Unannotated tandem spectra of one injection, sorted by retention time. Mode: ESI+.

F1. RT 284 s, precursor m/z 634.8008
Mz 133.0848 Int 100, Mz 89.0580 Int 68, Mz 177.1113 Int 65, Mz 124.0807 Int 60, Mz 146.0937 Int 48, Mz 221.1420 Int 41, Mz 87.0437 Int 37, Mz 243.1501 Int 24, Mz 199.1248 Int 21, Mz 102.0662 Int 21, Mz 309.1902 Int 16, Mz 188.1032 Int 15, Mz 166.0892 Int 14, Mz 80.0538 Int 14, Mz 254.1400 Int 13, Mz 144.0738 Int 13, Mz 168.1044 Int 13, Mz 393.2183 Int 13

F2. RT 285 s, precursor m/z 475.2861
Mz 475.2896 Int 100, Mz 473.2693 Int 16, Mz 219.1343 Int 11, Mz 102.0670 Int 9, Mz 423.2842 Int 9, Mz 461.3273 Int 9, Mz 152.0396 Int 9, Mz 217.1201 Int 9, Mz 339.7946 Int 9, Mz 185.1328 Int 8, Mz 443.7456 Int 7, Mz 155.0864 Int 7, Mz 343.2185 Int 7, Mz 152.0586 Int 7, Mz 431.2786 Int 7, Mz 85.0833 Int 6, Mz 233.1534 Int 6, Mz 258.2263 Int 6

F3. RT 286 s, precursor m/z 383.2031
Mz 381.1897 Int 100, Mz 321.1651 Int 31, Mz 119.0854 Int 14, Mz 261.1450 Int 14, Mz 143.0835 Int 13, Mz 265.8781 Int 13, Mz 101.0580 Int 10, Mz 180.1461 Int 10, Mz 190.9756 Int 10, Mz 201.1634 Int 10, Mz 121.0947 Int 10, Mz 133.0981 Int 10, Mz 87.0458 Int 9, Mz 110.0036 Int 9, Mz 240.2108 Int 9, Mz 381.1258 Int 9, Mz 203.1320 Int 9, Mz 239.1657 Int 8

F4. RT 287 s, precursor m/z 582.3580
Mz 133.0859 Int 100, Mz 89.0594 Int 83, Mz 177.1116 Int 79, Mz 102.0661 Int 54, Mz 80.0550 Int 38, Mz 168.1035 Int 37, Mz 166.0930 Int 34, Mz 146.0939 Int 31, Mz 287.1675 Int 31, Mz 221.1428 Int 30, Mz 155.0965 Int 26, Mz 199.1228 Int 24, Mz 210.1194 Int 20, Mz 113.0640 Int 16, Mz 124.0812 Int 16, Mz 117.0904 Int 14, Mz 254.1357 Int 14, Mz 178.1154 Int 13

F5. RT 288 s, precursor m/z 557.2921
Mz 557.2922 Int 100, Mz 133.0841 Int 38, Mz 541.3915 Int 29, Mz 177.1104 Int 27, Mz 117.0897 Int 27, Mz 124.0787 Int 26, Mz 155.1057 Int 21, Mz 102.0678 Int 21, Mz 131.0720 Int 21, Mz 233.1769 Int 18, Mz 177.1371 Int 14, Mz 89.0583 Int 13, Mz 168.1113 Int 13, Mz 265.1630 Int 11, Mz 277.2157 Int 11, Mz 499.0426 Int 11, Mz 80.9463 Int 11, Mz 165.0758 Int 10

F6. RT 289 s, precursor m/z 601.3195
Mz 601.3245 Int 100, Mz 177.1102 Int 55, Mz 89.0567 Int 52, Mz 133.0857 Int 50, Mz 599.2638 Int 47, Mz 188.1031 Int 22, Mz 199.1221 Int 22, Mz 124.0858 Int 21, Mz 80.0534 Int 17, Mz 102.0675 Int 17, Mz 146.0920 Int 15, Mz 117.0892 Int 15, Mz 211.1132 Int 14, Mz 390.4377 Int 12, Mz 569.0187 Int 12, Mz 453.2462 Int 12, Mz 538.3010 Int 12, Mz 87.0431 Int 11

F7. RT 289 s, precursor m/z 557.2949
Mz 557.2903 Int 100, Mz 89.0584 Int 45, Mz 117.0888 Int 34, Mz 102.0657 Int 33, Mz 177.1134 Int 32, Mz 133.0890 Int 22, Mz 541.3950 Int 15, Mz 188.1042 Int 14, Mz 381.2324 Int 14, Mz 233.1690 Int 13, Mz 146.0943 Int 13, Mz 221.1377 Int 11, Mz 521.3229 Int 10, Mz 168.1034 Int 9, Mz 247.1224 Int 9, Mz 243.1588 Int 9, Mz 317.2259 Int 9, Mz 80.0534 Int 9

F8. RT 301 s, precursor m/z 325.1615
Mz 325.1642 Int 100, Mz 323.1809 Int 29, Mz 98.9814 Int 11, Mz 323.1504 Int 9, Mz 265.2535 Int 9, Mz 135.0796 Int 7, Mz 165.0900 Int 7, Mz 181.1539 Int 7, Mz 237.1632 Int 7, Mz 113.1319 Int 6, Mz 233.0190 Int 6, Mz 307.1604 Int 6, Mz 277.1003 Int 6, Mz 265.1384 Int 6, Mz 123.1128 Int 6, Mz 138.9643 Int 5, Mz 298.1714 Int 5, Mz 183.1018 Int 5

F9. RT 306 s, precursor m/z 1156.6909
Mz 1156.6823 Int 100, Mz 425.2313 Int 38, Mz 538.3368 Int 35, Mz 945.5273 Int 35, Mz 946.5126 Int 22, Mz 669.4196 Int 18, Mz 839.4589 Int 18, Mz 232.0867 Int 16, Mz 214.0755 Int 16, Mz 256.1243 Int 16, Mz 864.6040 Int 15, Mz 557.3381 Int 14, Mz 561.3560 Int 14, Mz 718.3916 Int 14, Mz 584.3844 Int 13, Mz 601.3568 Int 13, Mz 212.1611 Int 12, Mz 541.2941 Int 12

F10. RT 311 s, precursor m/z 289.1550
Mz 289.1523 Int 100, Mz 233.1907 Int 11, Mz 169.1286 Int 11, Mz 81.0697 Int 10, Mz 270.9939 Int 9, Mz 115.0551 Int 8, Mz 270.1551 Int 8, Mz 91.0547 Int 7, Mz 151.1164 Int 7, Mz 174.9591 Int 7, Mz 227.2026 Int 7

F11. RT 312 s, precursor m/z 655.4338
Mz 371.2572 Int 100, Mz 389.2664 Int 55, Mz 325.2543 Int 45, Mz 372.2610 Int 29, Mz 353.2516 Int 23, Mz 373.2697 Int 19, Mz 147.1154 Int 19, Mz 655.4396 Int 17, Mz 391.2808 Int 14, Mz 326.2571 Int 13, Mz 213.1646 Int 13, Mz 355.2591 Int 12, Mz 653.2825 Int 11, Mz 309.2538 Int 10, Mz 133.0883 Int 7, Mz 354.2497 Int 7, Mz 357.1436 Int 6, Mz 98.9828 Int 6

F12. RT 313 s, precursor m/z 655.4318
Mz 371.2573 Int 100, Mz 389.2691 Int 72, Mz 325.2526 Int 59, Mz 655.4336 Int 25, Mz 357.1428 Int 25, Mz 353.2455 Int 21, Mz 390.2682 Int 21, Mz 98.9834 Int 20, Mz 372.2596 Int 19, Mz 326.2556 Int 18, Mz 343.1285 Int 15, Mz 147.1155 Int 12, Mz 335.2389 Int 9, Mz 243.1492 Int 7, Mz 89.0595 Int 7, Mz 165.1249 Int 7, Mz 182.1050 Int 7, Mz 310.2679 Int 7

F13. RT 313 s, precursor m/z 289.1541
Mz 289.1540 Int 100, Mz 115.1046 Int 11, Mz 88.0746 Int 9, Mz 153.0015 Int 8, Mz 116.0651 Int 8, Mz 243.2540 Int 8, Mz 242.2454 Int 7, Mz 229.2335 Int 7

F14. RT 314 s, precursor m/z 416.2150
Mz 119.0847 Int 100, Mz 135.0799 Int 23, Mz 120.0862 Int 10, Mz 147.0650 Int 5, Mz 107.0850 Int 3, Mz 416.2120 Int 3, Mz 133.0655 Int 3, Mz 129.0487 Int 3, Mz 136.0829 Int 2, Mz 391.1441 Int 2, Mz 117.0701 Int 2, Mz 281.1367 Int 2, Mz 399.3280 Int 2, Mz 409.1490 Int 2, Mz 83.0489 Int 2, Mz 371.1705 Int 1, Mz 127.0416 Int 1, Mz 371.0416 Int 1

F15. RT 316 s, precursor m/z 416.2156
Mz 119.0851 Int 100, Mz 120.0883 Int 12, Mz 135.0799 Int 12, Mz 416.2189 Int 5, Mz 133.0655 Int 4, Mz 281.1349 Int 4, Mz 129.0526 Int 2, Mz 117.0681 Int 2, Mz 107.0824 Int 2, Mz 91.0525 Int 2, Mz 85.0639 Int 1, Mz 408.6951 Int 1, Mz 229.1689 Int 1, Mz 81.0322 Int 1, Mz 175.1420 Int 1, Mz 279.1255 Int 1, Mz 163.1169 Int 1, Mz 103.0352 Int 1

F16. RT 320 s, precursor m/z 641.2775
Mz 641.2775 Int 100, Mz 639.3007 Int 41, Mz 133.0833 Int 20, Mz 581.2511 Int 19, Mz 166.0894 Int 15, Mz 89.0568 Int 14, Mz 199.1460 Int 13, Mz 188.1033 Int 11, Mz 579.2816 Int 10, Mz 582.2515 Int 9, Mz 102.0666 Int 8, Mz 210.1162 Int 8, Mz 580.2740 Int 8, Mz 463.7044 Int 8, Mz 343.1305 Int 7, Mz 521.2297 Int 7, Mz 218.9956 Int 6, Mz 87.0447 Int 6

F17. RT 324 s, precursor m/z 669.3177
Mz 357.1497 Int 100, Mz 669.3094 Int 18, Mz 358.1458 Int 17, Mz 147.1141 Int 16, Mz 89.0597 Int 14, Mz 176.1116 Int 11, Mz 350.2181 Int 10, Mz 337.1778 Int 10, Mz 177.1112 Int 9, Mz 336.1681 Int 9, Mz 667.3333 Int 9, Mz 306.1739 Int 9, Mz 537.2555 Int 9, Mz 347.1998 Int 9, Mz 505.9569 Int 8, Mz 649.5089 Int 8, Mz 660.3224 Int 8, Mz 361.1732 Int 8

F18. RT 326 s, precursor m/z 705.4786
Mz 357.2795 Int 100, Mz 243.2136 Int 19, Mz 371.1661 Int 19, Mz 358.2823 Int 18, Mz 87.0458 Int 14, Mz 339.2736 Int 13, Mz 357.1443 Int 12, Mz 357.2084 Int 11, Mz 375.2864 Int 11, Mz 275.2052 Int 10, Mz 267.1555 Int 10, Mz 287.6820 Int 9, Mz 355.2652 Int 9, Mz 647.8622 Int 9, Mz 665.3261 Int 8, Mz 175.1480 Int 8, Mz 425.1747 Int 8, Mz 467.2665 Int 8

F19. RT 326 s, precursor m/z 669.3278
Mz 357.1488 Int 100, Mz 669.3211 Int 14, Mz 358.1504 Int 13, Mz 622.0019 Int 12, Mz 549.2607 Int 11, Mz 89.0583 Int 10, Mz 631.2888 Int 8, Mz 667.2845 Int 8, Mz 124.0799 Int 8, Mz 611.3160 Int 8, Mz 625.2972 Int 8, Mz 87.0415 Int 7, Mz 665.4074 Int 7, Mz 338.1952 Int 7, Mz 666.7008 Int 6, Mz 237.1587 Int 6, Mz 181.1954 Int 6, Mz 186.0369 Int 6

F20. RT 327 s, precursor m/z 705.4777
Mz 357.2806 Int 100, Mz 373.2711 Int 63, Mz 358.2858 Int 40, Mz 375.2868 Int 38, Mz 340.2800 Int 20, Mz 355.2674 Int 18, Mz 371.1598 Int 17, Mz 337.2525 Int 16, Mz 357.1419 Int 13, Mz 544.0466 Int 12, Mz 358.1487 Int 12, Mz 144.0814 Int 11, Mz 221.9745 Int 10, Mz 243.2123 Int 10, Mz 569.3256 Int 10, Mz 625.4539 Int 10, Mz 372.1765 Int 9, Mz 542.0224 Int 9

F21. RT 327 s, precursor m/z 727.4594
Mz 415.2873 Int 100, Mz 413.2598 Int 62, Mz 703.2978 Int 27, Mz 414.2782 Int 24, Mz 433.2884 Int 24, Mz 416.2885 Int 20, Mz 664.3079 Int 16, Mz 605.2884 Int 14, Mz 724.2776 Int 14, Mz 265.1623 Int 14, Mz 346.2039 Int 13, Mz 416.3230 Int 13, Mz 133.0849 Int 12, Mz 480.1916 Int 12, Mz 685.3284 Int 12, Mz 147.0789 Int 11, Mz 725.3179 Int 11, Mz 345.2141 Int 10

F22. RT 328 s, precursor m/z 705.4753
Mz 357.2732 Int 100, Mz 355.2642 Int 51, Mz 358.2742 Int 45, Mz 373.2740 Int 29, Mz 247.1692 Int 22, Mz 147.1185 Int 18, Mz 225.1612 Int 18, Mz 357.1469 Int 18, Mz 374.2776 Int 17, Mz 371.1623 Int 16, Mz 177.1137 Int 15, Mz 241.1618 Int 14, Mz 133.0985 Int 14, Mz 375.2894 Int 13, Mz 262.1964 Int 13, Mz 338.2617 Int 13, Mz 345.1957 Int 12, Mz 371.1896 Int 12

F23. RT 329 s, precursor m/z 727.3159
Mz 727.3124 Int 100, Mz 725.3333 Int 71, Mz 415.2836 Int 71, Mz 413.2672 Int 42, Mz 667.2991 Int 36, Mz 605.2995 Int 24, Mz 285.1746 Int 20, Mz 665.3134 Int 18, Mz 413.2307 Int 18, Mz 487.2236 Int 15, Mz 668.2919 Int 15, Mz 414.2917 Int 12, Mz 133.0871 Int 11, Mz 303.1064 Int 10, Mz 721.3303 Int 10, Mz 188.1014 Int 10, Mz 414.2595 Int 10, Mz 425.2213 Int 10

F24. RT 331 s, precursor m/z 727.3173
Mz 725.3366 Int 100, Mz 727.3183 Int 80, Mz 225.1631 Int 31, Mz 667.2831 Int 30, Mz 665.3274 Int 25, Mz 285.1817 Int 20, Mz 413.2659 Int 17, Mz 667.2034 Int 16, Mz 636.3250 Int 15, Mz 89.0599 Int 14, Mz 722.4359 Int 14, Mz 235.1049 Int 13, Mz 278.1636 Int 13, Mz 668.3038 Int 13, Mz 134.1065 Int 12, Mz 284.2221 Int 12, Mz 608.2791 Int 12, Mz 724.4551 Int 12

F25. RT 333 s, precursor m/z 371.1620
Mz 371.1585 Int 100, Mz 346.2180 Int 15, Mz 347.2187 Int 14, Mz 109.1079 Int 13, Mz 269.2625 Int 11, Mz 189.1364 Int 10, Mz 245.9489 Int 10, Mz 174.0106 Int 9, Mz 135.1192 Int 8, Mz 186.0077 Int 8, Mz 119.0812 Int 8, Mz 159.0591 Int 8, Mz 153.0155 Int 7, Mz 139.0776 Int 7, Mz 250.9708 Int 6, Mz 265.2141 Int 6, Mz 156.0766 Int 6, Mz 167.0725 Int 6

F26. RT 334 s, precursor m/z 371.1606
Mz 371.1636 Int 100, Mz 346.2074 Int 11, Mz 135.1159 Int 9, Mz 180.1196 Int 8, Mz 355.2369 Int 8, Mz 168.0175 Int 8, Mz 157.1141 Int 7, Mz 227.1443 Int 7, Mz 325.2108 Int 7, Mz 353.1679 Int 7, Mz 221.1900 Int 7, Mz 324.1797 Int 7, Mz 221.1576 Int 6, Mz 241.1530 Int 6, Mz 322.1500 Int 6, Mz 369.2903 Int 6, Mz 132.0149 Int 5, Mz 230.2006 Int 5

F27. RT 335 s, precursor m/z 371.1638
Mz 371.1613 Int 100, Mz 329.7491 Int 11, Mz 241.1209 Int 8, Mz 173.1301 Int 8, Mz 211.0341 Int 7, Mz 369.2592 Int 7, Mz 179.1790 Int 7, Mz 328.1583 Int 7, Mz 329.2021 Int 7, Mz 354.8497 Int 7, Mz 345.2177 Int 6, Mz 307.7012 Int 6, Mz 203.1402 Int 5

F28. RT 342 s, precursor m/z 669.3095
Mz 667.3291 Int 100, Mz 669.3148 Int 95, Mz 609.2886 Int 58, Mz 549.2772 Int 23, Mz 607.3022 Int 22, Mz 287.1949 Int 17, Mz 487.2684 Int 17, Mz 133.0842 Int 17, Mz 345.2098 Int 16, Mz 429.2259 Int 15, Mz 333.2123 Int 14, Mz 427.2448 Int 14, Mz 610.2916 Int 13, Mz 323.1992 Int 13, Mz 614.5471 Int 12, Mz 550.2606 Int 12, Mz 227.1737 Int 10, Mz 340.2990 Int 9

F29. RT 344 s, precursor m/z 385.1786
Mz 385.1822 Int 100, Mz 249.1878 Int 11, Mz 351.1263 Int 10, Mz 227.1458 Int 9, Mz 361.2241 Int 8, Mz 383.2704 Int 8, Mz 202.1055 Int 8, Mz 186.1563 Int 7, Mz 366.2709 Int 7, Mz 347.2137 Int 7, Mz 277.0032 Int 7, Mz 383.1690 Int 7, Mz 300.8997 Int 6, Mz 325.1998 Int 6, Mz 342.1572 Int 6

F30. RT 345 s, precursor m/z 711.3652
Mz 371.1617 Int 100, Mz 385.1763 Int 81, Mz 386.1864 Int 24, Mz 372.1702 Int 24, Mz 373.1558 Int 16, Mz 709.3551 Int 13, Mz 651.3345 Int 12, Mz 285.8454 Int 11, Mz 704.8207 Int 10, Mz 708.0362 Int 10, Mz 251.1315 Int 10, Mz 709.4412 Int 10, Mz 190.1087 Int 9, Mz 639.0213 Int 9, Mz 709.7107 Int 9, Mz 708.4862 Int 9, Mz 264.1041 Int 8, Mz 349.1808 Int 8

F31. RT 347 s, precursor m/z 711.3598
Mz 371.1648 Int 100, Mz 385.1765 Int 51, Mz 372.1638 Int 21, Mz 387.1753 Int 21, Mz 386.1779 Int 17, Mz 117.0897 Int 17, Mz 709.3522 Int 16, Mz 133.0875 Int 15, Mz 711.3566 Int 15, Mz 199.1228 Int 13, Mz 164.1597 Int 13, Mz 481.2524 Int 11, Mz 95.0503 Int 11, Mz 384.6888 Int 11, Mz 528.2977 Int 11, Mz 666.4269 Int 10, Mz 244.1195 Int 10, Mz 253.2182 Int 10

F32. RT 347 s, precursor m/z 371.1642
Mz 371.1623 Int 100, Mz 346.2141 Int 22, Mz 218.1708 Int 6, Mz 112.1216 Int 6, Mz 322.0240 Int 5, Mz 347.2101 Int 4, Mz 114.0189 Int 4, Mz 250.0780 Int 4, Mz 348.2028 Int 4, Mz 354.1694 Int 4, Mz 178.0273 Int 4, Mz 199.1346 Int 4, Mz 317.1917 Int 4, Mz 133.0840 Int 4, Mz 179.0688 Int 4, Mz 191.1793 Int 4, Mz 328.1993 Int 3

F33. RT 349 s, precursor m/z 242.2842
Mz 242.2840 Int 100, Mz 235.9450 Int 4

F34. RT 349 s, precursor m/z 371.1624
Mz 371.1617 Int 100, Mz 331.2361 Int 8, Mz 131.0832 Int 5, Mz 178.0782 Int 5, Mz 97.0664 Int 5, Mz 327.2185 Int 5, Mz 107.0442 Int 5, Mz 328.1322 Int 4, Mz 197.1452 Int 4, Mz 247.9563 Int 4, Mz 348.2134 Int 4, Mz 346.1776 Int 4, Mz 355.1691 Int 4, Mz 329.2711 Int 3, Mz 355.2664 Int 3, Mz 150.0522 Int 3, Mz 180.9054 Int 3, Mz 369.2577 Int 3

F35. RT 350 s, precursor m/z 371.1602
Mz 371.1617 Int 100, Mz 328.1998 Int 8, Mz 186.0359 Int 7, Mz 109.1022 Int 6, Mz 346.2010 Int 6, Mz 200.0440 Int 5, Mz 290.0227 Int 4, Mz 235.1819 Int 4, Mz 338.9573 Int 4, Mz 181.1265 Int 4, Mz 234.9770 Int 4, Mz 296.2338 Int 4, Mz 349.2133 Int 4, Mz 133.0999 Int 3, Mz 208.1392 Int 3, Mz 227.9337 Int 3, Mz 187.1288 Int 3, Mz 353.2603 Int 3

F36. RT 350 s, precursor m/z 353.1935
Mz 353.1971 Int 100, Mz 293.1758 Int 12, Mz 351.2143 Int 8, Mz 331.2990 Int 8, Mz 151.1469 Int 7, Mz 171.1193 Int 7, Mz 169.1582 Int 7, Mz 351.1819 Int 5, Mz 337.0729 Int 5, Mz 77.0065 Int 5, Mz 163.1129 Int 4, Mz 217.1967 Int 4, Mz 247.9311 Int 4, Mz 109.0998 Int 4, Mz 75.0234 Int 3, Mz 113.0412 Int 3, Mz 117.0716 Int 3, Mz 152.1507 Int 3

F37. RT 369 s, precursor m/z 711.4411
Mz 709.3342 Int 100, Mz 89.0585 Int 99, Mz 711.4419 Int 75, Mz 709.7893 Int 60, Mz 133.0839 Int 55, Mz 709.4525 Int 53, Mz 177.1115 Int 37, Mz 247.2045 Int 37, Mz 188.1071 Int 29, Mz 166.0897 Int 28, Mz 451.2277 Int 26, Mz 291.2303 Int 19, Mz 649.3092 Int 19, Mz 121.0609 Int 18, Mz 102.0679 Int 18, Mz 221.1420 Int 18, Mz 704.0795 Int 17, Mz 276.1587 Int 16

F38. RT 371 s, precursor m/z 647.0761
Mz 133.0858 Int 100, Mz 89.0590 Int 91, Mz 177.1115 Int 46, Mz 221.1362 Int 29, Mz 291.2305 Int 24, Mz 243.1502 Int 23, Mz 147.0809 Int 23, Mz 85.0998 Int 22, Mz 165.0905 Int 22, Mz 247.2077 Int 20, Mz 121.0634 Int 18, Mz 124.0803 Int 18, Mz 199.1228 Int 18, Mz 155.0998 Int 17, Mz 146.0942 Int 17, Mz 645.4084 Int 17, Mz 131.0700 Int 16, Mz 87.0420 Int 15

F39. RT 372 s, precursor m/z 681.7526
Mz 681.7502 Int 100, Mz 133.0852 Int 98, Mz 89.0581 Int 95, Mz 680.0975 Int 72, Mz 177.1110 Int 50, Mz 291.2318 Int 49, Mz 165.0898 Int 46, Mz 221.1390 Int 43, Mz 674.4185 Int 40, Mz 678.7766 Int 37, Mz 247.2019 Int 30, Mz 124.0786 Int 29, Mz 407.2047 Int 28, Mz 146.0916 Int 27, Mz 674.7522 Int 25, Mz 166.0912 Int 25, Mz 676.4073 Int 25, Mz 495.2551 Int 24

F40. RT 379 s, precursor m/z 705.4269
Mz 705.4227 Int 100, Mz 702.9458 Int 62, Mz 703.4494 Int 45, Mz 133.0850 Int 22, Mz 89.0587 Int 15, Mz 247.2060 Int 12, Mz 291.2315 Int 10, Mz 177.1109 Int 6, Mz 121.0634 Int 6, Mz 221.1389 Int 6, Mz 87.0420 Int 6, Mz 694.4301 Int 5, Mz 243.1507 Int 5, Mz 85.0998 Int 5, Mz 451.2274 Int 5, Mz 165.0911 Int 4, Mz 694.9420 Int 4, Mz 175.0941 Int 4

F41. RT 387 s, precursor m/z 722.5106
Mz 722.5031 Int 100, Mz 665.3517 Int 25, Mz 247.2052 Int 19, Mz 133.0872 Int 17, Mz 719.4802 Int 16, Mz 89.0580 Int 14, Mz 291.2289 Int 13, Mz 605.3206 Int 11, Mz 666.3566 Int 8, Mz 485.2841 Int 8, Mz 177.1136 Int 7, Mz 664.3881 Int 7, Mz 641.3517 Int 7, Mz 171.1147 Int 7, Mz 87.0439 Int 6, Mz 663.3567 Int 6, Mz 425.2570 Int 6, Mz 545.2975 Int 6

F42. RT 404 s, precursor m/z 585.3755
Mz 585.3777 Int 100, Mz 582.3317 Int 44, Mz 133.0858 Int 37, Mz 177.1105 Int 27, Mz 583.3890 Int 15, Mz 582.8957 Int 13, Mz 583.3267 Int 13, Mz 221.1329 Int 12, Mz 481.3012 Int 10, Mz 558.0114 Int 9, Mz 462.2867 Int 9, Mz 563.0521 Int 9, Mz 103.0785 Int 8, Mz 430.3445 Int 8, Mz 183.2121 Int 8, Mz 413.2729 Int 8, Mz 94.0674 Int 8, Mz 549.0155 Int 8

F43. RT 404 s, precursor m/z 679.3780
Mz 679.3693 Int 100, Mz 133.0868 Int 21, Mz 343.2230 Int 21, Mz 210.1245 Int 17, Mz 321.2360 Int 17, Mz 677.4122 Int 17, Mz 247.2021 Int 15, Mz 89.0572 Int 14, Mz 676.4743 Int 12, Mz 131.0676 Int 12, Mz 656.7142 Int 11, Mz 379.2432 Int 11, Mz 677.7448 Int 11, Mz 619.3369 Int 10, Mz 363.7308 Int 10, Mz 123.1194 Int 10, Mz 499.3076 Int 10, Mz 620.3239 Int 10

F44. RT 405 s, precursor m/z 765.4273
Mz 762.4640 Int 100, Mz 763.5333 Int 69, Mz 89.0584 Int 54, Mz 705.3812 Int 50, Mz 762.9720 Int 47, Mz 321.2360 Int 39, Mz 526.3258 Int 39, Mz 763.8834 Int 39, Mz 761.5164 Int 36, Mz 585.3458 Int 35, Mz 146.1002 Int 30, Mz 177.1186 Int 30, Mz 329.8720 Int 30, Mz 528.3462 Int 29, Mz 762.7994 Int 29, Mz 128.0842 Int 29, Mz 159.1123 Int 29, Mz 179.1087 Int 29

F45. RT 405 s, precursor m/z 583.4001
Mz 581.3304 Int 100, Mz 521.3087 Int 34, Mz 89.0583 Int 22, Mz 133.0844 Int 16, Mz 461.2769 Int 15, Mz 401.2668 Int 11, Mz 134.0924 Int 9, Mz 583.3981 Int 7, Mz 402.2716 Int 7, Mz 462.2807 Int 6, Mz 285.2612 Int 6, Mz 221.1356 Int 6, Mz 163.1502 Int 6, Mz 399.2764 Int 5, Mz 574.8900 Int 5, Mz 522.3069 Int 5, Mz 187.2005 Int 5, Mz 467.2245 Int 5

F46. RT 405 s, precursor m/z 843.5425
Mz 839.4406 Int 100, Mz 840.4525 Int 95, Mz 841.4510 Int 53, Mz 840.5521 Int 40, Mz 839.5850 Int 34, Mz 779.4363 Int 27, Mz 719.3975 Int 24, Mz 780.3569 Int 22, Mz 539.3453 Int 21, Mz 839.5234 Int 21, Mz 628.3859 Int 20, Mz 762.0035 Int 19, Mz 720.4106 Int 19, Mz 732.9108 Int 19, Mz 119.0464 Int 18, Mz 841.5942 Int 17, Mz 137.0979 Int 17, Mz 332.1298 Int 16

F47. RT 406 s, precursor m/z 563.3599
Mz 563.3594 Int 100, Mz 560.8810 Int 17, Mz 89.0583 Int 16, Mz 133.0878 Int 12, Mz 301.2183 Int 10, Mz 561.3235 Int 9, Mz 85.1020 Int 9, Mz 177.1085 Int 8, Mz 184.2136 Int 8, Mz 434.2979 Int 8, Mz 475.3654 Int 7, Mz 561.3975 Int 7, Mz 345.0597 Int 7, Mz 133.1037 Int 6, Mz 155.1007 Int 6, Mz 259.2399 Int 6, Mz 560.8274 Int 6, Mz 325.2701 Int 6

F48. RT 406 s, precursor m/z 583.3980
Mz 581.3292 Int 100, Mz 461.2892 Int 25, Mz 521.3126 Int 24, Mz 133.0864 Int 13, Mz 177.1149 Int 10, Mz 580.3519 Int 9, Mz 341.2429 Int 9, Mz 574.8862 Int 8, Mz 558.0226 Int 7, Mz 401.2608 Int 7, Mz 147.1102 Int 7, Mz 402.2712 Int 6, Mz 89.0578 Int 6, Mz 462.2886 Int 5, Mz 339.1839 Int 4, Mz 183.2077 Int 4, Mz 97.1008 Int 4, Mz 522.3007 Int 4

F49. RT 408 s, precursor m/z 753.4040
Mz 753.4045 Int 100, Mz 751.5208 Int 41, Mz 751.4237 Int 40, Mz 693.3898 Int 19, Mz 573.3443 Int 14, Mz 750.5383 Int 13, Mz 694.3851 Int 11, Mz 157.1223 Int 11, Mz 511.3372 Int 11, Mz 451.3228 Int 10, Mz 453.2932 Int 10, Mz 513.3164 Int 9, Mz 633.3580 Int 9, Mz 247.2078 Int 8, Mz 571.3589 Int 8, Mz 691.4139 Int 7, Mz 750.4367 Int 6, Mz 166.0909 Int 6

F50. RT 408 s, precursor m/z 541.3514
Mz 541.3445 Int 100, Mz 133.0846 Int 47, Mz 89.0585 Int 32, Mz 177.1138 Int 16, Mz 539.3636 Int 16, Mz 530.3528 Int 15, Mz 188.1042 Int 11, Mz 243.1544 Int 10, Mz 530.8479 Int 8, Mz 439.2575 Int 8, Mz 192.1296 Int 7, Mz 301.2218 Int 7, Mz 538.8630 Int 7, Mz 323.2306 Int 7, Mz 297.1631 Int 7, Mz 164.0785 Int 7, Mz 142.0267 Int 6, Mz 115.0720 Int 6

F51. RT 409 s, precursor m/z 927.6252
Mz 927.6218 Int 100, Mz 925.4813 Int 31, Mz 924.5046 Int 9, Mz 923.6763 Int 8, Mz 925.4082 Int 7, Mz 865.4675 Int 6, Mz 923.4885 Int 6, Mz 133.0862 Int 6, Mz 924.6644 Int 5, Mz 169.0980 Int 4, Mz 867.4752 Int 4, Mz 89.0621 Int 4, Mz 685.4009 Int 4, Mz 683.4085 Int 3, Mz 806.4421 Int 3, Mz 177.1116 Int 3, Mz 924.4619 Int 3, Mz 173.1371 Int 3

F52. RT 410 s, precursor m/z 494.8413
Mz 493.3085 Int 100, Mz 89.0596 Int 84, Mz 177.1102 Int 83, Mz 435.2702 Int 58, Mz 133.0824 Int 52, Mz 486.3214 Int 45, Mz 210.1129 Int 36, Mz 373.2811 Int 35, Mz 232.1302 Int 35, Mz 486.8314 Int 34, Mz 494.8445 Int 31, Mz 254.1408 Int 29, Mz 395.7288 Int 23, Mz 377.2077 Int 22, Mz 484.3534 Int 22, Mz 301.0458 Int 21, Mz 298.1760 Int 20, Mz 375.2597 Int 20

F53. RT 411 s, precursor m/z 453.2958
Mz 453.2935 Int 100, Mz 133.0850 Int 24, Mz 89.0590 Int 17, Mz 85.1025 Int 10, Mz 177.1107 Int 9, Mz 144.0790 Int 5, Mz 210.1157 Int 5, Mz 102.0691 Int 4, Mz 442.8028 Int 4, Mz 113.1305 Int 4, Mz 442.3001 Int 4, Mz 333.1840 Int 4, Mz 166.0785 Int 3, Mz 276.1562 Int 3, Mz 351.2008 Int 3, Mz 227.2393 Int 3, Mz 265.1588 Int 3, Mz 351.1727 Int 3

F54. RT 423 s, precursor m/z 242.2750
Mz 85.1020 Int 100, Mz 153.1298 Int 24, Mz 113.1283 Int 18, Mz 185.8742 Int 16, Mz 99.1148 Int 14, Mz 113.0942 Int 11, Mz 197.1862 Int 11

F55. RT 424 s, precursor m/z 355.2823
Mz 355.2805 Int 100, Mz 331.3033 Int 13, Mz 117.0740 Int 5, Mz 349.3127 Int 4, Mz 294.1117 Int 4, Mz 353.3200 Int 4, Mz 77.0064 Int 4, Mz 332.3087 Int 3, Mz 131.0946 Int 3, Mz 313.3080 Int 3, Mz 75.0255 Int 3, Mz 350.3170 Int 2, Mz 141.1122 Int 2, Mz 127.0929 Int 2, Mz 76.0240 Int 2, Mz 147.0819 Int 2, Mz 121.0599 Int 2, Mz 229.2002 Int 2

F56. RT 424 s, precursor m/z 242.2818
Mz 242.2837 Int 100, Mz 86.1052 Int 2, Mz 85.1006 Int 2, Mz 125.0568 Int 2, Mz 95.0827 Int 1, Mz 184.8898 Int 1, Mz 88.0480 Int 1

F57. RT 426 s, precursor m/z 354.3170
Mz 331.3022 Int 100, Mz 354.3149 Int 58, Mz 117.0723 Int 40, Mz 332.3089 Int 33, Mz 131.0863 Int 31, Mz 349.3112 Int 27, Mz 313.2892 Int 24, Mz 75.0240 Int 20, Mz 95.0147 Int 17, Mz 285.3576 Int 16, Mz 81.0689 Int 14, Mz 113.0742 Int 14, Mz 165.0360 Int 14, Mz 121.0660 Int 13, Mz 293.2879 Int 13, Mz 311.2389 Int 13, Mz 331.2642 Int 13, Mz 103.0372 Int 12

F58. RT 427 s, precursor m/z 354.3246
Mz 331.3019 Int 100, Mz 338.3405 Int 55, Mz 332.3051 Int 28, Mz 339.3538 Int 25, Mz 332.6605 Int 24, Mz 313.2836 Int 21, Mz 123.1193 Int 20, Mz 309.2302 Int 18, Mz 135.1137 Int 17, Mz 331.2539 Int 17, Mz 135.0782 Int 16, Mz 129.0698 Int 15, Mz 339.0847 Int 15, Mz 99.0626 Int 14, Mz 323.2311 Int 14, Mz 329.2758 Int 14, Mz 77.0067 Int 13, Mz 314.3067 Int 13

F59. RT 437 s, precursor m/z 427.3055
Mz 427.3028 Int 100, Mz 166.0862 Int 22, Mz 120.0783 Int 9, Mz 143.1079 Int 6, Mz 425.2137 Int 4, Mz 419.2914 Int 4, Mz 243.1461 Int 4, Mz 233.2303 Int 3, Mz 161.1129 Int 3, Mz 311.2856 Int 3, Mz 93.0702 Int 3, Mz 253.1982 Int 3, Mz 101.0947 Int 3, Mz 425.0055 Int 3, Mz 175.1232 Int 3, Mz 425.3262 Int 3, Mz 357.1209 Int 2

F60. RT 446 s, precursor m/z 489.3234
Mz 489.3229 Int 100, Mz 89.0590 Int 39, Mz 133.0850 Int 24, Mz 177.1138 Int 14, Mz 373.7191 Int 10, Mz 283.2682 Int 9, Mz 373.2137 Int 9, Mz 478.3450 Int 7, Mz 487.3315 Int 7, Mz 419.2273 Int 6, Mz 457.6901 Int 5, Mz 207.1451 Int 4, Mz 212.1051 Int 4, Mz 478.8515 Int 4, Mz 135.0798 Int 4, Mz 166.0913 Int 4, Mz 232.1031 Int 4, Mz 299.2808 Int 4

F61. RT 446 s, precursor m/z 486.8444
Mz 133.0846 Int 100, Mz 89.0594 Int 89, Mz 478.3266 Int 49, Mz 373.7125 Int 48, Mz 351.1979 Int 45, Mz 475.8571 Int 40, Mz 373.2166 Int 37, Mz 177.1126 Int 35, Mz 485.3248 Int 30, Mz 476.3711 Int 26, Mz 411.3160 Int 25, Mz 223.1719 Int 25, Mz 144.0763 Int 24, Mz 155.0955 Int 24, Mz 466.2029 Int 23, Mz 217.1019 Int 22, Mz 467.3893 Int 22, Mz 486.8465 Int 22

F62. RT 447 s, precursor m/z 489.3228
Mz 489.3163 Int 100, Mz 89.0586 Int 33, Mz 133.0847 Int 17, Mz 478.3330 Int 11, Mz 487.3694 Int 10, Mz 478.8267 Int 10, Mz 487.3219 Int 10, Mz 155.1042 Int 9, Mz 473.3660 Int 8, Mz 486.3421 Int 8, Mz 99.1205 Int 7, Mz 400.2327 Int 7, Mz 137.0113 Int 7, Mz 230.9513 Int 6, Mz 229.1591 Int 6, Mz 254.1268 Int 6, Mz 162.0239 Int 6, Mz 276.1561 Int 6

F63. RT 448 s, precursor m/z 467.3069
Mz 467.3097 Int 100, Mz 133.0844 Int 13, Mz 351.2005 Int 12, Mz 177.1118 Int 11, Mz 144.0754 Int 10, Mz 254.1496 Int 7, Mz 465.3233 Int 7, Mz 199.1273 Int 6, Mz 155.1003 Int 6, Mz 89.0573 Int 5, Mz 221.1401 Int 5, Mz 298.1659 Int 5, Mz 456.2982 Int 5, Mz 335.2993 Int 5, Mz 127.1524 Int 4, Mz 421.3501 Int 4, Mz 95.0837 Int 4, Mz 115.0727 Int 4

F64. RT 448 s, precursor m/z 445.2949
Mz 445.2979 Int 100, Mz 133.0849 Int 78, Mz 89.0582 Int 23, Mz 199.1270 Int 22, Mz 98.9853 Int 18, Mz 329.1961 Int 17, Mz 443.3273 Int 16, Mz 227.1736 Int 12, Mz 175.0884 Int 12, Mz 283.2715 Int 12, Mz 186.1200 Int 11, Mz 423.5157 Int 11, Mz 117.0927 Int 11, Mz 267.2707 Int 11, Mz 217.1914 Int 10, Mz 430.3427 Int 10, Mz 131.0680 Int 10, Mz 173.0897 Int 9

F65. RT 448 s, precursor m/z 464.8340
Mz 133.0851 Int 100, Mz 85.1016 Int 86, Mz 232.1276 Int 74, Mz 144.0748 Int 68, Mz 177.1101 Int 67, Mz 149.0970 Int 60, Mz 427.3427 Int 57, Mz 89.0586 Int 54, Mz 188.1090 Int 47, Mz 393.7327 Int 47, Mz 331.1572 Int 46, Mz 171.1195 Int 44, Mz 454.2555 Int 43, Mz 115.0738 Int 42, Mz 190.1201 Int 42, Mz 147.1167 Int 40, Mz 276.1613 Int 40, Mz 145.0952 Int 39

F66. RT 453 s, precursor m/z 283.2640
Mz 283.2655 Int 100, Mz 135.1183 Int 9, Mz 111.1157 Int 9, Mz 95.0822 Int 8, Mz 268.1091 Int 7, Mz 213.8972 Int 7, Mz 85.0646 Int 7, Mz 260.8759 Int 6, Mz 113.0582 Int 6, Mz 197.8941 Int 6, Mz 229.1057 Int 6, Mz 243.2876 Int 5, Mz 240.2761 Int 5

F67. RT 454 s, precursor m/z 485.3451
Mz 485.3427 Int 100, Mz 391.7007 Int 6, Mz 153.0378 Int 4, Mz 159.1175 Int 4, Mz 97.0883 Int 4, Mz 113.0584 Int 4, Mz 101.0889 Int 4, Mz 197.1878 Int 3, Mz 205.1452 Int 3, Mz 482.3070 Int 3, Mz 202.1061 Int 3, Mz 109.0895 Int 3, Mz 480.3421 Int 3, Mz 118.0729 Int 3, Mz 313.2993 Int 3, Mz 247.8400 Int 3, Mz 427.3259 Int 3, Mz 483.3657 Int 3

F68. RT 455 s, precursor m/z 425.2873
Mz 425.2902 Int 100, Mz 81.0728 Int 7, Mz 411.2654 Int 6, Mz 98.9881 Int 6, Mz 77.0390 Int 5, Mz 393.3355 Int 5, Mz 184.8828 Int 5, Mz 277.1751 Int 5, Mz 422.3839 Int 5, Mz 289.2290 Int 4, Mz 376.1704 Int 4, Mz 352.2348 Int 3, Mz 350.3111 Int 3, Mz 195.1365 Int 3, Mz 298.0690 Int 3

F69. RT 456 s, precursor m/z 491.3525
Mz 283.2599 Int 100, Mz 284.2662 Int 17, Mz 283.1767 Int 14, Mz 89.0577 Int 11, Mz 435.0435 Int 7, Mz 113.1348 Int 6, Mz 330.2647 Int 6, Mz 333.2867 Int 6, Mz 391.1941 Int 6, Mz 133.0847 Int 5, Mz 456.3522 Int 5, Mz 421.7099 Int 5, Mz 489.3125 Int 4, Mz 371.3231 Int 4, Mz 301.2541 Int 4, Mz 472.3674 Int 4, Mz 87.0803 Int 4, Mz 111.1117 Int 4

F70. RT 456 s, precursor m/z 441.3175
Mz 441.3156 Int 100, Mz 438.4128 Int 4, Mz 91.0567 Int 4, Mz 113.0577 Int 4, Mz 191.0730 Int 4, Mz 81.0699 Int 3, Mz 169.1067 Int 3, Mz 119.0884 Int 3, Mz 192.1955 Int 3, Mz 191.1380 Int 3, Mz 439.2029 Int 3, Mz 225.1283 Int 3, Mz 264.2765 Int 2, Mz 191.1806 Int 2, Mz 224.9414 Int 2, Mz 379.3120 Int 2, Mz 96.0819 Int 2, Mz 151.1463 Int 2

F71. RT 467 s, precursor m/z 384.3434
Mz 338.3394 Int 100, Mz 339.3470 Int 39, Mz 303.3132 Int 14, Mz 321.3003 Int 13, Mz 83.0841 Int 12, Mz 128.1004 Int 10, Mz 123.1176 Int 9, Mz 170.1563 Int 9, Mz 268.0839 Int 9, Mz 143.0814 Int 8, Mz 223.2053 Int 7, Mz 382.3343 Int 7, Mz 99.0792 Int 7, Mz 212.1842 Int 6, Mz 227.1793 Int 6, Mz 251.2305 Int 6, Mz 122.0320 Int 6, Mz 132.0965 Int 6

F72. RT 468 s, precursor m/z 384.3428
Mz 338.3415 Int 100, Mz 339.3486 Int 22, Mz 321.3173 Int 14, Mz 83.0863 Int 10, Mz 95.0832 Int 10, Mz 382.3210 Int 10, Mz 149.1080 Int 10, Mz 240.2362 Int 9, Mz 142.1223 Int 8, Mz 109.0980 Int 8, Mz 233.2253 Int 8, Mz 85.0979 Int 8, Mz 324.1976 Int 8, Mz 170.1509 Int 8, Mz 114.0902 Int 7, Mz 129.0256 Int 7, Mz 322.2785 Int 7, Mz 339.9315 Int 7

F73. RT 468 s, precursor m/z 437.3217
Mz 98.9839 Int 100, Mz 437.3203 Int 39, Mz 377.2656 Int 15, Mz 116.9885 Int 10, Mz 191.1878 Int 8, Mz 435.2307 Int 7, Mz 418.9492 Int 6, Mz 267.1516 Int 4, Mz 432.7665 Int 4, Mz 98.0576 Int 4, Mz 364.1081 Int 4, Mz 379.1941 Int 4

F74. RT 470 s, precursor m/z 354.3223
Mz 331.3005 Int 100, Mz 354.3226 Int 39, Mz 313.2875 Int 30, Mz 332.3076 Int 27, Mz 101.0438 Int 16, Mz 93.0349 Int 14, Mz 147.0815 Int 14, Mz 99.0618 Int 11, Mz 295.2796 Int 11, Mz 77.0014 Int 10, Mz 131.0885 Int 9, Mz 350.3111 Int 9, Mz 349.3266 Int 8, Mz 337.2867 Int 8, Mz 185.1343 Int 7, Mz 83.0821 Int 7, Mz 253.2965 Int 7, Mz 129.0722 Int 6

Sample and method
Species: Homo sapiens
Instrument: maXis
Study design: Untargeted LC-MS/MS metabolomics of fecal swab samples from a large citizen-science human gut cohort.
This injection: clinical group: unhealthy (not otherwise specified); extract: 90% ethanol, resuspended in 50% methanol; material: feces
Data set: AmericanGut3K dataset
Accession: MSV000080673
